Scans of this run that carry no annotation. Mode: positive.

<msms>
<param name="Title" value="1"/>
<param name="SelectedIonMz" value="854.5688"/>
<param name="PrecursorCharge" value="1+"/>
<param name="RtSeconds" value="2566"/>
<productMz>837.5769 836.5200 818.6243 809.7329 808.8219 796.7570 795.6377 794.6339 791.6084 769.5858 767.5320 766.6521 764.3827 756.5547 753.6370 744.6776 713.5139 698.9067 669.5259 660.3632 655.6533 647.5365 610.5238 609.5945 594.5606 568.4507 558.6385 551.4893 550.4216 544.3795 526.3346 470.3513 341.2995 221.9893 183.9606</productMz>
<intensity>3 8 3 4 2 3 2 2 1 17 11 1 2 1 9 2 2 1 26 1 2 1 14 3 2 2 1 2 2 2 3 1 1 2 100</intensity>
</msms>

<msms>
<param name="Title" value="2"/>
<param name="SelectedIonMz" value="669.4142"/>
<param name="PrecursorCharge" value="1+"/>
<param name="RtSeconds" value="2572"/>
<productMz>652.2697 651.3857 624.4709 623.4948 613.9786 613.2814 612.3582 611.3294 609.2819 606.6654 593.3521 588.5896 581.6762 571.6482 569.4206 564.2087 563.2334 549.8138 545.7485 544.5472 542.6031 537.3333 521.9279 484.3257 483.4095 474.1707 432.1365 431.1173 425.3553 413.3199 387.2769 383.2624 369.2699 367.2160 311.2925 195.0107</productMz>
<intensity>6 35 46 8 10 75 8 100 11 22 15 10 6 36 10 22 6 6 9 25 6 7 8 16 10 20 7 8 7 7 7 6 12 6 6 10</intensity>
</msms>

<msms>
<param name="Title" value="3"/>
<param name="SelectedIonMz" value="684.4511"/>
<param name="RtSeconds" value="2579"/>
<productMz>684.4420 611.3616 569.3972 555.2994 499.2376 489.0547 474.9951 444.0859 429.0871 418.9924 400.9844 359.0269 355.0685 341.0163 306.6904 299.0607 295.1017 289.9129 285.0087 281.0504 250.2517 239.0938 225.0420 223.0628 221.2057 221.0833 184.0723 179.8920 167.0538 149.0443 148.1080 138.1420 133.8859 123.1170 118.8505 118.0493</productMz>
<intensity>5 36 3 82 57 8 4 3 71 6 11 100 84 63 3 16 4 3 15 12 11 20 29 6 3 36 14 3 5 23 3 3 2 3 2 18</intensity>
</msms>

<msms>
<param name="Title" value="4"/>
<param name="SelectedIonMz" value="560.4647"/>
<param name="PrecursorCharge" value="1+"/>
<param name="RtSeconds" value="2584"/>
<productMz>552.0285 543.4236 542.4384 531.9690 525.2592 516.5219 515.3900 502.4717 501.7542 500.3211 497.3828 486.3755 482.3548 479.4195 473.2773 472.5370 462.3469 461.3149 455.3877 443.4045 437.1810 430.2924 420.3072 404.4447 372.2196 361.3376 347.3811 296.2225 294.9806 267.2391 255.9733 252.2348 251.1747 240.1059 233.1082 227.0910</productMz>
<intensity>5 25 58 11 11 6 48 13 5 6 26 8 6 20 6 7 5 100 8 8 6 10 5 7 7 17 6 8 9 10 5 5 6 6 9 7</intensity>
</msms>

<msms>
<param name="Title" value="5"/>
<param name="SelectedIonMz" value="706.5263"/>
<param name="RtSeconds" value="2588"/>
<productMz>688.4878 661.6021 643.6587 521.4839 185.9586 184.9530 183.9689</productMz>
<intensity>3 1 1 1 12 25 100</intensity>
</msms>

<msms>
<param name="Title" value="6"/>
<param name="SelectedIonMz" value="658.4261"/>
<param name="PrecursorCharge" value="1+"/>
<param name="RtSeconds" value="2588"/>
<productMz>613.3649 557.3065 556.3018 501.2439 500.2405 499.2370 445.1812 444.1776 443.1758 389.1132</productMz>
<intensity>1 16 6 100 59 9 16 14 3 1</intensity>
</msms>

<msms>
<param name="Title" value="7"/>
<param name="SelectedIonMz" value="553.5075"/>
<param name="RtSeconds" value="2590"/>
<productMz>535.5155 508.5469 313.3637 298.2814 297.3303 296.2660 241.2429 240.1830 239.2044 223.2437 222.2653 221.1707 166.2052 165.0337 152.0976 151.1156 139.1651 138.0838 137.0563 126.1279 125.1362 124.0583 123.0333</productMz>
<intensity>4 3 3 3 3 3 23 100 100 3 8 10 3 6 3 6 3 6 9 3 6 7 10</intensity>
</msms>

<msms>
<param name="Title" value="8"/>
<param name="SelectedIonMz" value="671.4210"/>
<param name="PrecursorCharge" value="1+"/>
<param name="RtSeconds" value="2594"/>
<productMz>654.3975 653.5989 652.7281 638.4464 635.3380 627.6088 626.6352 625.8634 615.3912 613.4869 612.3685 611.5513 608.7315 595.4836 590.5724 573.6212 571.5848 565.2648 563.9730 551.6222 508.4925 476.1394 473.4463 468.3153 439.2751 433.2920 425.2808 409.3835 385.3777 356.1679 355.1255 341.2150 239.0997 223.2244 195.1303 187.0846</productMz>
<intensity>27 55 40 13 10 20 91 14 12 72 100 36 33 25 17 51 13 10 9 13 9 16 25 9 13 15 10 9 10 20 16 22 11 9 25 11</intensity>
</msms>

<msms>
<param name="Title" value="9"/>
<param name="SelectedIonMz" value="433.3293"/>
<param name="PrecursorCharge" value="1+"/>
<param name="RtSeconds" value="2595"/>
<productMz>424.7902 416.2264 415.3394 414.4413 390.2682 388.3006 387.3328 376.1537 375.3288 370.2062 345.2587 343.1401 334.3025 324.1541 322.9165 321.8640 320.8797 318.9719 313.2822 307.1252 293.1353 289.0854 279.1779 275.8423 275.0096 238.8817 212.9334 210.8519 209.0174 166.9747 148.9956 141.1305 127.0530 99.0625 85.0867 83.1162</productMz>
<intensity>1 6 12 2 1 5 2 1 2 2 2 2 1 2 36 3 40 5 1 24 24 100 2 2 95 4 1 4 4 1 22 69 51 16 28 3</intensity>
</msms>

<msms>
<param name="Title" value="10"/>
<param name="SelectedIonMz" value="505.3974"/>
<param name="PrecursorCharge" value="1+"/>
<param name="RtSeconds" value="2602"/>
<productMz>496.9804 489.1115 488.3990 487.4280 469.4824 461.4421 460.3681 459.5247 449.1685 447.3064 445.4064 442.3436 441.3175 435.7416 426.4335 418.0875 417.0941 415.1648 405.3866 403.3554 391.3202 388.2443 386.2682 379.2418 377.4238 347.2764 344.1157 342.9904 321.2306 300.1814 283.1678 282.1237 281.1222 233.1707 221.0651 174.2051</productMz>
<intensity>14 5 33 100 6 4 68 26 6 20 28 9 6 5 5 6 26 5 4 5 12 4 6 5 10 8 6 5 7 7 41 7 34 10 11 6</intensity>
</msms>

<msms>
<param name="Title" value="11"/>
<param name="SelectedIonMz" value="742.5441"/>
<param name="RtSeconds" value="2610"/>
<productMz>725.6187 724.6393 697.5942 696.6827 686.4382 685.3534 684.5140 683.5544 682.7905 679.5635 668.0997 661.4836 649.4482 648.5327 645.7081 644.6150 641.6294 626.3418 617.0055 616.4019 601.5563 559.4813 538.3752 524.5138 523.9089 502.2992 482.4094 455.3434 453.3586 439.3873 382.1714 364.1655 353.2974 341.3390 306.1649 184.0709</productMz>
<intensity>10 29 17 5 7 4 5 100 9 16 3 11 4 3 4 11 4 3 4 3 45 4 4 5 6 3 4 4 4 4 3 4 6 4 3 31</intensity>
</msms>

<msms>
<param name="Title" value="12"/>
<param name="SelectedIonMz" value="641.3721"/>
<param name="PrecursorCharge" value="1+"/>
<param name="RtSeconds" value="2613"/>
<productMz>624.4430 623.5628 622.5415 609.4873 605.7186 596.5338 585.3260 584.4880 583.4531 582.7927 581.4551 580.6528 578.5497 577.7489 567.5664 565.4307 561.3694 560.6743 560.0149 543.5259 536.5573 531.5394 513.3013 504.0291 485.3024 469.3140 456.4536 451.2405 427.4977 411.2678 385.1567 355.2654 313.2753 283.3239 194.9783 193.0168</productMz>
<intensity>14 59 17 9 15 25 6 7 16 10 10 6 28 21 6 14 5 11 11 9 8 8 7 6 5 7 8 6 9 5 10 10 7 8 100 5</intensity>
</msms>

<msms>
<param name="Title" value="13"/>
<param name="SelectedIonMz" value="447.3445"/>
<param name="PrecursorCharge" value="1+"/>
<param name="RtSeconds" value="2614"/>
<productMz>431.1165 307.1782 289.1253 148.9750 141.0947 99.0876 85.1143</productMz>
<intensity>3 27 100 7 62 14 15</intensity>
</msms>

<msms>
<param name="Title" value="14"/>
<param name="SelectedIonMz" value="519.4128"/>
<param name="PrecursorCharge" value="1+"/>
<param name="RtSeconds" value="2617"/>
<productMz>510.6130 503.1350 502.4426 501.6054 500.6781 489.4242 484.4332 475.2943 474.4088 473.4171 463.2195 461.4005 459.4598 456.3039 445.3556 443.3423 438.1238 431.3153 424.8945 422.4245 414.7093 385.1645 371.3612 366.3934 354.2887 343.1245 341.3144 297.1255 281.0266 276.8055 267.2404 263.1732 255.1387 195.0464 163.0382 135.1172</productMz>
<intensity>7 23 10 96 35 5 7 13 100 12 5 20 30 12 4 16 9 6 4 5 4 7 6 5 5 5 6 5 16 10 7 5 6 5 7 6</intensity>
</msms>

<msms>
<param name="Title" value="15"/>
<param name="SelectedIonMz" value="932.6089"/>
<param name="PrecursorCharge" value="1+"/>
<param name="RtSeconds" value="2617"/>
<productMz>770.4678 648.2578 486.1990 485.2057 305.0002 287.9922 286.9890 268.9782</productMz>
<intensity>2 1 2 2 4 15 100 2</intensity>
</msms>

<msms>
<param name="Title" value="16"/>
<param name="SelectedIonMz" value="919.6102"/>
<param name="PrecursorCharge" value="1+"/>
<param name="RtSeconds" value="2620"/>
<productMz>902.7732 901.7432 861.9729 856.8260 845.6897 844.5781 838.7206 828.7141 827.5752 799.6639 798.5360 787.6692 753.7085 743.6770 742.6194 734.6211 732.4644 677.7645 659.6611 651.6547 633.5874 625.3890 624.4741 613.6705 591.3867 579.4026 564.4744 533.6283 526.4831 479.4676 470.3094 362.1744 346.2889 293.2091 219.2178 203.1197</productMz>
<intensity>1 5 1 2 1 2 1 1 1 10 1 7 1 2 1 1 1 1 3 1 1 2 100 1 1 6 6 1 2 1 3 4 1 1 12 2</intensity>
</msms>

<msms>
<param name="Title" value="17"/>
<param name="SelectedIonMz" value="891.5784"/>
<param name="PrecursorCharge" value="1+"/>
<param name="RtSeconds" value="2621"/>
<productMz>874.7881 873.6603 872.7322 855.7841 847.5684 843.6571 831.7701 828.7524 809.5507 799.5768 798.5042 793.6499 761.3160 759.5686 713.4756 706.7369 705.6923 694.7002 645.4882 632.5206 631.6597 630.5817 629.6523 628.6643 627.3481 609.5659 603.4697 596.5546 564.4406 496.2771 464.4113 399.3362 371.2915 345.3493 219.1596 194.9266</productMz>
<intensity>23 100 29 30 24 23 14 32 45 35 14 40 14 19 18 90 41 15 18 16 22 14 19 89 28 16 15 22 18 15 18 14 19 17 67 15</intensity>
</msms>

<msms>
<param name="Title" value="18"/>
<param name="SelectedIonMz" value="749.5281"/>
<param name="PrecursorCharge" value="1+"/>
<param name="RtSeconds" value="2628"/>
<productMz>732.5789 731.5383 704.7893 691.4471 690.6053 689.4279 686.7091 678.8715 668.5477 651.6926 650.4956 623.4589 608.6482 591.4595 578.5355 577.5353 576.4964 575.5126 566.5963 564.5305 563.5360 521.0619 518.3259 511.2221 493.3084 492.1882 489.4839 429.3826 391.2976 381.1605 364.3709 358.9717 339.3472 313.2896 185.0344 183.9989</productMz>
<intensity>8 66 5 18 27 14 7 5 6 5 14 21 4 5 100 76 22 11 8 16 6 5 4 4 7 6 9 5 10 4 6 8 5 10 8 71</intensity>
</msms>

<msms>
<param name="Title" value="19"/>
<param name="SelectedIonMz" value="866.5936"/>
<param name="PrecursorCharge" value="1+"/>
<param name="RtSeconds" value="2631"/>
<productMz>848.7340 834.7013 830.5262 821.7184 820.9967 811.4502 808.5654 803.6067 779.6862 775.7319 765.7229 756.6486 753.6162 748.6384 743.2513 699.4785 694.4941 682.5472 681.6195 680.5382 652.6222 651.5403 640.8486 629.8216 627.6522 622.5962 621.6064 609.6561 578.5048 542.3185 534.4867 491.5454 449.4379 350.1570 258.0560 184.0255</productMz>
<intensity>33 10 6 9 7 5 11 12 8 6 42 5 6 5 5 7 7 10 100 8 24 17 6 6 14 15 8 84 6 7 6 6 5 6 66 6</intensity>
</msms>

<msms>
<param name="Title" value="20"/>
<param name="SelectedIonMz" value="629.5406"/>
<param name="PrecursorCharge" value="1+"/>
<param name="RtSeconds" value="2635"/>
<productMz>612.5752 611.6162 584.5522 397.4353 396.4092 345.2657 344.1334 343.2904 342.2946 341.3169 340.4009 339.3011 288.2656 271.2677 270.2691 269.2076 268.2342 205.1608 204.1480 203.1162 171.0395</productMz>
<intensity>1 3 1 2 2 2 4 61 100 55 2 1 1 4 7 5 1 1 4 3 1</intensity>
</msms>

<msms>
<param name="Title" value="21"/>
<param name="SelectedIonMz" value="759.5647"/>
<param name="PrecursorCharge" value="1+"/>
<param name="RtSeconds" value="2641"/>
<productMz>742.5427 741.6719 740.7008 713.8577 701.4132 700.6721 683.5533 671.7692 670.8508 661.6409 647.4393 629.5372 621.3660 618.5553 588.7288 587.6549 575.6470 560.6810 520.3136 505.2657 504.1429 503.1534 430.1171 429.1476 416.1190 356.0183 355.0903 342.0578 341.1634 299.1537 282.0071 281.0378 268.0616 221.1010 185.0305 184.0284</productMz>
<intensity>8 17 3 4 3 5 3 3 3 5 3 3 3 6 3 9 10 5 3 3 35 22 15 18 4 5 3 8 4 3 26 37 3 3 13 100</intensity>
</msms>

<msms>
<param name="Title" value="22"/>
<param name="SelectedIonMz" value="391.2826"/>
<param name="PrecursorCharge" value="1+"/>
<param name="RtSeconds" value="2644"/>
<productMz>374.2463 373.3483 346.2649 345.3113 333.2961 328.2177 289.1134 279.8002 279.1426 278.2664 261.0786 260.0390 233.1505 166.9736 148.9893 113.1035</productMz>
<intensity>1 8 2 1 1 1 1 3 91 2 16 3 1 20 100 29</intensity>
</msms>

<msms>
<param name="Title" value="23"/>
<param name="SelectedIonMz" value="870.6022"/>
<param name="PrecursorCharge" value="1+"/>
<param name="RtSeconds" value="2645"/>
<productMz>853.5640 852.5922 851.9338 850.7325 840.7296 834.6495 825.7070 822.4908 812.6874 810.6733 807.6838 789.6591 783.3853 776.5820 722.5227 713.2219 685.7864 685.1211 683.6893 653.6437 652.7671 629.7191 628.5862 626.6707 586.4213 577.5879 571.6928 566.3175 542.3753 515.5201 342.2900 341.3527 288.1682 287.2202 265.9821 184.0899</productMz>
<intensity>4 25 2 3 3 3 4 2 13 5 2 3 3 3 2 3 21 3 5 31 6 3 2 4 3 100 2 2 3 2 3 7 2 3 3 5</intensity>
</msms>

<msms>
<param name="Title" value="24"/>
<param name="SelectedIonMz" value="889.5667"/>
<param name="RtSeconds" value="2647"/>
<productMz>871.6450 831.6698 830.9569 829.5226 826.6523 813.6338 812.8331 807.8411 795.5625 775.8074 759.5524 743.1837 735.4878 733.5670 704.6848 631.5840 629.5474 628.6395 627.6091 624.4845 622.4784 610.5905 605.2593 604.3027 591.5367 585.4998 584.5512 578.2471 362.2362 345.2628 344.2010 343.3499 342.3773 270.3085 269.2681 251.1811</productMz>
<intensity>14 10 1 5 2 4 1 2 2 1 2 1 1 1 9 1 100 30 14 2 1 8 1 1 1 2 1 2 1 2 2 5 4 2 2 1</intensity>
</msms>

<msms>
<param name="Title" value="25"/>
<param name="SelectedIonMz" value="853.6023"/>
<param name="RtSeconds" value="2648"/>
<productMz>836.4939 835.6608 823.5714 808.5543 807.5084 805.4136 795.5568 794.4910 793.5970 790.6082 707.5746 668.6448 610.5472 609.5319 591.6807 568.2611 542.3454 522.3438 496.3111 441.2814 387.3495 361.2894 350.3340 324.2886 287.2416 269.2419</productMz>
<intensity>1 5 3 25 2 3 2 4 7 2 2 2 2 100 2 3 24 8 1 2 2 11 16 3 2 1</intensity>
</msms>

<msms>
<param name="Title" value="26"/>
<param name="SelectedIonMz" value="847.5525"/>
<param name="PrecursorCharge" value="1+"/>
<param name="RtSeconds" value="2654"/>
<productMz>676.7831 578.3063 570.3733 384.2891 245.0187 201.1775 195.0352 195.0016 185.0766 184.0723 116.9676</productMz>
<intensity>4 4 5 5 4 4 27 11 10 100 13</intensity>
</msms>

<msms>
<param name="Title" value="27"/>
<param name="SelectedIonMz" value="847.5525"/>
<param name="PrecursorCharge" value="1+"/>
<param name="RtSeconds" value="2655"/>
<productMz>830.7675 829.6426 815.7294 809.5806 802.6809 801.7551 789.6755 788.7159 787.7152 784.5975 771.7533 766.7240 749.8606 717.5464 711.6227 675.5388 662.8010 661.7430 652.7429 606.6863 605.4559 603.7061 601.5693 595.6066 587.5321 585.7509 566.4691 565.4418 564.3737 563.5007 561.3139 466.0867 367.3182 345.9360 195.0388 184.1307</productMz>
<intensity>16 70 7 14 27 7 17 15 10 11 7 8 7 13 11 49 100 14 11 8 8 35 11 8 10 7 26 30 8 19 8 8 10 7 23 9</intensity>
</msms>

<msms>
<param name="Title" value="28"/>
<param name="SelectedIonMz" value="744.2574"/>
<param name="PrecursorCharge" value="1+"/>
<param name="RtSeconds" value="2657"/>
<productMz>614.2916 391.2534 359.0252 355.0686 308.1182 307.1142 288.7144 277.2501 245.1067 200.1007 196.1380 185.0757 184.0723 182.7952 140.8928 97.9956</productMz>
<intensity>5 5 9 21 10 28 5 5 5 5 5 8 100 5 5 5</intensity>
</msms>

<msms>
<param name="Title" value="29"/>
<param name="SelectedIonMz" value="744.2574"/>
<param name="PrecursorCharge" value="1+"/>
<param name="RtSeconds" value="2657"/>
<productMz>726.5677 688.4900 687.8054 685.7205 684.5361 682.0118 681.1635 667.1171 665.5426 651.2311 650.5149 565.4983 526.3471 525.3181 519.1650 503.1364 445.0926 429.0635 371.0624 356.3884 355.0329 341.0382 307.1212 297.0366 280.9927 267.0652 223.0285 207.0017 184.0040</productMz>
<intensity>4 8 1 2 3 1 31 36 2 4 2 1 5 3 8 3 35 100 26 1 23 6 1 6 7 3 3 2 3</intensity>
</msms>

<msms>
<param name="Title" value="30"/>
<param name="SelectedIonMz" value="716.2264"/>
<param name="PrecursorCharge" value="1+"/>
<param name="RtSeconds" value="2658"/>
<productMz>698.8047 697.9142 682.0435 681.1901 668.0026 667.0778 651.0441 519.1690 503.0831 445.1017 429.8959 429.0354 371.0538 355.0333 341.0838 297.0556 281.0352 267.0417 237.0781 223.0376 207.0038 184.0661</productMz>
<intensity>2 1 1 50 1 84 11 7 1 46 1 100 27 24 3 7 6 1 1 4 1 5</intensity>
</msms>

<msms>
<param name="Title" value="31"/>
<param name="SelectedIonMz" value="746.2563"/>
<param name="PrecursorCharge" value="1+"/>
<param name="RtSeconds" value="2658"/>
<productMz>728.6107 727.8917 686.6793 683.2100 681.6418 669.1288 667.9395 653.2974 605.5332 576.5762 575.5541 573.6475 551.6602 521.3141 447.1555 446.1796 445.1722 431.1163 430.1834 429.1003 373.1288 372.0752 371.1564 357.1522 356.0604 355.0924 343.1664 341.0966 299.1124 297.1619 283.0604 281.1400 267.0308 223.1013 195.0372 184.0460</productMz>
<intensity>24 5 6 59 3 56 9 7 3 3 74 3 3 6 31 15 16 100 41 46 15 8 10 18 8 15 2 6 5 6 5 6 3 5 5 56</intensity>
</msms>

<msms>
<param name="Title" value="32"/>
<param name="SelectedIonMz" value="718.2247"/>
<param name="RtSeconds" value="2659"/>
<productMz>700.5530 699.6572 683.1758 669.8801 669.1431 667.9050 659.4927 658.5293 657.8174 653.2175 620.6593 521.1717 520.2607 518.7502 504.1629 447.0625 446.1191 445.0829 431.1475 430.0739 429.0799 373.1475 372.1971 371.1337 357.0480 356.0790 355.1124 298.9793 298.0279 297.0564 283.1202 282.0008 281.0616 223.0267 207.0255 184.0154</productMz>
<intensity>8 2 64 1 100 8 2 2 2 14 2 9 3 2 2 43 11 20 68 30 36 20 4 13 18 9 16 4 4 6 5 2 6 4 1 10</intensity>
</msms>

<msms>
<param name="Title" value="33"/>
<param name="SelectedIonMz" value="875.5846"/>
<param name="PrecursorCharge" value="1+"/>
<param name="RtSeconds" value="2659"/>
<productMz>799.5215 793.4929 783.5065 571.9651 363.1776 362.1649 344.3164 334.9492 307.1149 219.1732 217.1585 215.1430 209.1166 198.9732 193.1217 184.0729 163.1117 119.0863</productMz>
<intensity>6 15 5 4 15 7 4 4 23 100 16 6 8 6 7 11 8 4</intensity>
</msms>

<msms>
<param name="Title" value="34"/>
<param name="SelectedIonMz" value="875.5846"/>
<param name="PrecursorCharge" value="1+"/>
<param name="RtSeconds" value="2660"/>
<productMz>857.5865 845.6174 844.7812 830.5304 828.6472 812.5157 800.4274 799.5872 798.9165 793.6293 787.6041 783.5791 782.4863 756.5795 743.5693 742.4878 690.7791 687.4412 686.4897 630.2988 624.4399 581.5151 580.4909 579.4220 564.3862 563.5402 525.3889 524.3276 468.1467 362.1467 346.1858 249.2147 219.1344 217.1861 203.1373 193.1333</productMz>
<intensity>4 2 1 3 7 2 2 60 4 3 4 16 2 1 15 5 2 2 4 2 100 1 1 7 20 2 1 4 1 7 4 2 18 4 2 1</intensity>
</msms>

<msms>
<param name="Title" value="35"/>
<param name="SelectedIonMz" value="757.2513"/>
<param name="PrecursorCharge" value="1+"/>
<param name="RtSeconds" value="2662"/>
<productMz>702.2795 599.5491 598.5041 577.4711 570.8164 329.1869 196.9811 186.0762 185.0758 184.0724 181.0285 146.9802 102.8854</productMz>
<intensity>4 5 4 6 4 5 4 12 18 100 4 7 4</intensity>
</msms>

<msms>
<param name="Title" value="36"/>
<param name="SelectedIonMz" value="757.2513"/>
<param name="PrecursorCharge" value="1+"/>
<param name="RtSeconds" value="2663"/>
<productMz>740.2549 739.5472 738.6202 737.4464 734.0496 721.5713 712.3409 711.5104 698.5742 697.6000 694.5973 693.7266 675.6827 665.0350 645.5782 630.6763 618.5959 616.5217 615.6736 573.6362 572.4327 567.6254 565.5062 554.4302 549.2390 539.2809 538.2877 511.6885 493.4206 325.1497 260.0460 244.0017 193.0647 185.9864 184.9899 183.9691</productMz>
<intensity>4 27 19 4 6 4 10 8 49 74 3 3 4 4 3 6 3 11 7 4 4 4 7 5 3 6 6 6 4 3 4 5 4 12 30 100</intensity>
</msms>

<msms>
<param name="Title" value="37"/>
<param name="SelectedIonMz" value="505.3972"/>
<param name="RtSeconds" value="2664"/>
<productMz>497.0602 491.2941 490.1432 489.3329 488.3946 487.4134 469.5489 460.3848 459.5551 449.5321 447.7827 445.4881 442.3093 431.2399 429.3232 424.3413 417.1132 416.2436 415.1910 411.3865 406.2797 402.4185 401.2199 398.3719 390.4649 387.3216 373.1809 368.2633 347.4022 341.1843 283.1469 282.1338 281.1738 270.2527 203.2400 195.1294</productMz>
<intensity>8 7 8 6 59 100 19 58 25 6 6 22 17 7 6 10 27 9 9 6 6 8 5 6 5 10 6 6 10 6 13 7 20 6 6 12</intensity>
</msms>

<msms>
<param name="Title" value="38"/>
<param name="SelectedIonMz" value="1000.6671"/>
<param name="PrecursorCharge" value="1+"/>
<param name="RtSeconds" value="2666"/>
<productMz>983.7778 982.8651 982.0055 962.5868 940.7924 901.6847 868.8409 860.6696 859.6997 848.5359 841.7968 813.6123 745.6735 744.0002 738.6659 731.6113 697.5453 675.5813 662.5206 641.7792 627.5853 615.5472 605.4707 585.7090 580.3549 547.4114 534.5596 531.4739 500.4040 498.2799 454.6742 452.2841 443.5063 435.0740 423.2989 231.2290</productMz>
<intensity>9 100 30 10 8 12 21 9 10 16 10 17 13 18 11 24 14 27 9 18 12 16 8 13 19 13 10 10 14 14 15 8 14 11 11 19</intensity>
</msms>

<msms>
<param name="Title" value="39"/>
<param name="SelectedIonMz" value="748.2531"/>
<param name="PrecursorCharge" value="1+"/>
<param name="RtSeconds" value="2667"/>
<productMz>730.5641 729.5676 685.3203 684.3383 671.1171 670.0643 655.2482 649.4778 577.6243 576.5045 523.2522 496.4633 449.0894 448.1709 447.1228 446.1294 445.1297 433.0662 432.1248 431.0786 430.0841 429.1439 375.0452 374.1305 373.1039 372.0995 371.0061 364.2838 359.1434 358.0867 357.0385 356.2356 355.1095 283.0028 282.1095 184.0275</productMz>
<intensity>32 16 100 14 84 15 13 26 7 21 8 15 25 24 43 7 7 86 57 90 27 20 13 15 21 12 6 14 18 18 25 14 13 11 10 82</intensity>
</msms>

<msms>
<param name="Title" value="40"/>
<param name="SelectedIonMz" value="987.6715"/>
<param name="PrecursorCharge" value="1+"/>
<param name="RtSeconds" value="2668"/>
<productMz>969.7006 929.7213 857.4929 828.5730 815.9932 800.7574 799.5364 787.5808 784.3948 783.5349 782.4877 767.5200 743.5763 716.3708 687.4722 686.4786 632.5743 630.3999 628.5637 627.5530 624.4595 580.4401 579.4022 574.3002 564.4353 524.2938 480.4090 468.2714 362.1776 346.1139 219.1270</productMz>
<intensity>1 6 2 12 1 2 73 11 2 60 2 14 15 1 2 3 1 3 19 8 100 1 9 2 13 3 1 4 12 3 10</intensity>
</msms>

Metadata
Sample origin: Mus musculus
Instrument: LTQ Orbitrap Velos Pro
Time: 2 days
Method: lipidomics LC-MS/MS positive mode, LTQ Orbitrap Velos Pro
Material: lung
Study: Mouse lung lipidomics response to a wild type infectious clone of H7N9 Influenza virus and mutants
